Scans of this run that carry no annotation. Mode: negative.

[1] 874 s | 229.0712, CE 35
196.937=10000

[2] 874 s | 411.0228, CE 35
168.991=1090 | 240.987=10000 | 309.144=213 | 331.083=855 | 367.071=397 | 393.040=231

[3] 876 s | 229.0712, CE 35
197.021=10000

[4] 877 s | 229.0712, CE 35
185.293=243 | 197.012=10000

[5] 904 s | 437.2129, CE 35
218.061=10000

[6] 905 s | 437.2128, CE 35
218.176=10000

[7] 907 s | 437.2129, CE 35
218.137=10000

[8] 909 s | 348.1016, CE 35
207.140=10000 | 304.054=8145

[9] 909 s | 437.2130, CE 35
218.103=10000 | 392.988=246

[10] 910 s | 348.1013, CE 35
207.155=10000 | 304.073=7788

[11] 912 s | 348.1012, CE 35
207.091=10000 | 304.058=7954

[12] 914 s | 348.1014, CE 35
207.041=10000 | 304.101=7944

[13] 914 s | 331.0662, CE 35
125.126=399 | 168.992=10000

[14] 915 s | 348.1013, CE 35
207.107=10000 | 304.040=9062

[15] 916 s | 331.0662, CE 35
125.119=413 | 168.999=10000

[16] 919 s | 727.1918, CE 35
303.001=490 | 321.052=557 | 386.978=886 | 404.987=707 | 623.123=1225 | 685.184=255 | 709.049=10000

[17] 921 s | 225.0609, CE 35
179.047=10000

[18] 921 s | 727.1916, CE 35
303.029=468 | 320.999=511 | 387.013=707 | 405.036=564 | 623.029=1094 | 685.073=261 | 708.987=10000

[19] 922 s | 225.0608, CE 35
179.016=10000

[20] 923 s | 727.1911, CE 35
302.991=414 | 321.088=525 | 386.835=873 | 404.908=566 | 623.092=1047 | 685.105=372 | 708.936=10000

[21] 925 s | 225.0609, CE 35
178.956=10000

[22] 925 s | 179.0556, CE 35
71.094=858 | 87.103=717 | 88.968=5342 | 106.942=823 | 113.079=1238 | 118.965=4456 | 125.038=850 | 131.032=2222 | 134.949=1609 | 143.059=7153 | 148.989=943 | 151.095=378 | 159.055=491 | 161.066=10000

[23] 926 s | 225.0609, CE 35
179.048=10000 | 207.227=226

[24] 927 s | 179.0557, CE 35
71.085=363 | 89.000=7700 | 101.063=1173 | 117.114=426 | 119.025=3174 | 131.023=1539 | 135.084=1506 | 143.088=5972 | 148.983=1454 | 159.116=283 | 160.972=10000

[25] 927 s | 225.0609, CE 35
179.038=10000

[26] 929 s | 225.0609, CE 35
178.977=10000

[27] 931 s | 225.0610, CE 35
178.973=10000

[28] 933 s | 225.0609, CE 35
178.947=10000

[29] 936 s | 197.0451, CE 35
153.023=10000

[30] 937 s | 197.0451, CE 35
153.148=10000

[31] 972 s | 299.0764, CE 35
113.135=454 | 137.004=10000 | 151.054=594 | 179.006=7231 | 209.050=1681 | 239.094=7480

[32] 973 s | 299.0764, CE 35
93.052=435 | 113.111=377 | 137.022=10000 | 151.071=541 | 179.001=7056 | 209.117=1967 | 239.049=7280

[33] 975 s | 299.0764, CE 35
113.122=338 | 137.021=10000 | 151.075=615 | 179.127=7769 | 209.095=1882 | 239.070=7607

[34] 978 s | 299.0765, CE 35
93.043=403 | 113.087=350 | 137.036=10000 | 151.096=574 | 179.013=7295 | 209.031=2118 | 239.052=7754

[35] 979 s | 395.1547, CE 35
125.104=4167 | 142.936=1606 | 233.207=1578 | 251.197=2825 | 292.976=10000 | 332.895=2537 | 351.017=1965

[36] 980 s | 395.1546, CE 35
125.038=3535 | 143.068=1005 | 233.138=1178 | 251.164=2185 | 292.936=10000 | 332.836=2174 | 351.083=1338

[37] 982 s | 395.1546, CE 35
125.116=4321 | 142.974=1241 | 233.150=1086 | 251.171=2856 | 292.967=10000 | 333.087=1809 | 351.121=1403

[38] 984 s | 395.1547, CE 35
125.016=3035 | 142.972=1100 | 160.184=231 | 233.162=1111 | 251.224=2299 | 292.974=10000 | 332.901=2058 | 350.403=332 | 351.141=1055 | 376.293=245

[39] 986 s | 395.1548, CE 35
125.046=4421 | 142.932=1141 | 197.010=569 | 233.186=1449 | 251.108=2346 | 292.350=1724 | 293.119=10000 | 322.224=799 | 332.981=1882 | 350.344=313 | 351.062=1564 | 358.962=678 | 376.259=1108 | 377.206=503

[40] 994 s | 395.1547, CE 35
124.996=3921 | 142.841=1000 | 233.142=1356 | 251.100=2756 | 292.992=10000 | 330.963=239 | 332.870=2296 | 335.128=352 | 350.981=2219 | 359.234=290

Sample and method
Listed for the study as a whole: Jatropha curcas, blank sample
Acquired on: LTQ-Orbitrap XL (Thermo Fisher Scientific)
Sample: dev stage: stage 4; organism: Jatropha curcas; tissue: fruit
Dataset: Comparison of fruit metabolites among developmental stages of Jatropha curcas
